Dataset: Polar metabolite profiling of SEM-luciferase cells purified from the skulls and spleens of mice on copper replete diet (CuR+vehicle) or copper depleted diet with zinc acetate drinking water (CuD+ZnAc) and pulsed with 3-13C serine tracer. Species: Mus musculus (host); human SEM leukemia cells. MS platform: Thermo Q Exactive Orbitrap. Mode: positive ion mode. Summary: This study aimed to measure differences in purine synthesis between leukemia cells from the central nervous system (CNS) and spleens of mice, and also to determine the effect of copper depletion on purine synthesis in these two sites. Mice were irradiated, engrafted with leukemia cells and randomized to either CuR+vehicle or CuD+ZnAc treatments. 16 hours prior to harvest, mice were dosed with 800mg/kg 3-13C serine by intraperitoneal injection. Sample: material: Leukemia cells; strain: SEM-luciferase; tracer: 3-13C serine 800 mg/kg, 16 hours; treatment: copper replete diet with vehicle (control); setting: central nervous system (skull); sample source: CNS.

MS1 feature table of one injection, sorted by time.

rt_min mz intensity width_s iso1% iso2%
12.08 411.355 1.2e5 118 - -
12.08 625.889 9.2e4 8 - -
12.10 180.086 4.6e5 95 - -
12.10 294.106 9.3e4 99 - -
12.12 112.050 6.2e5 16 - -
12.12 823.564 2.4e5 19 - -
12.12 340.012 1.6e5 23 - -
12.12 299.150 9.3e4 44 - -
12.14 266.959 1.3e5 54 - -
12.16 752.484 9.5e4 88 - -
12.23 480.069 1.5e5 20 - -
12.23 252.066 1.3e5 10 - -
12.25 328.061 6.8e5 12 12 -
12.25 486.034 3.8e5 13 22 -
12.25 263.080 3.7e5 13 - -
12.25 185.128 2.3e5 28 - -
12.25 344.033 1.7e5 12 - -
12.27 407.021 4.3e5 14 - -
12.27 621.912 9.7e4 10 - -
12.29 402.066 9.7e5 15 14 -
12.29 533.354 1.0e5 193 - -
12.29 150.127 9.9e4 189 - -
12.29 118.090 9.4e4 31 - -
12.31 621.787 1.4e5 16 - -
12.33 712.759 9.2e4 13 - -
12.35 399.123 1.2e5 54 - -
12.35 234.144 1.0e5 21 - -
12.35 623.410 1.0e5 13 - -
12.37 623.284 1.4e5 14 - -
12.41 315.068 3.0e5 36 - -
12.41 988.624 2.1e5 8 - -
12.41 289.239 1.0e5 42 - -
12.43 988.683 1.5e5 6 - -
12.45 424.079 1.2e6 13 17 -
12.45 446.057 1.3e5 12 - -
12.45 370.149 1.0e5 73 - -
12.45 396.177 9.9e4 199 - -
12.47 711.899 1.2e5 18 - -
12.49 988.565 1.7e5 25 - -
12.49 357.233 1.6e5 29 - -
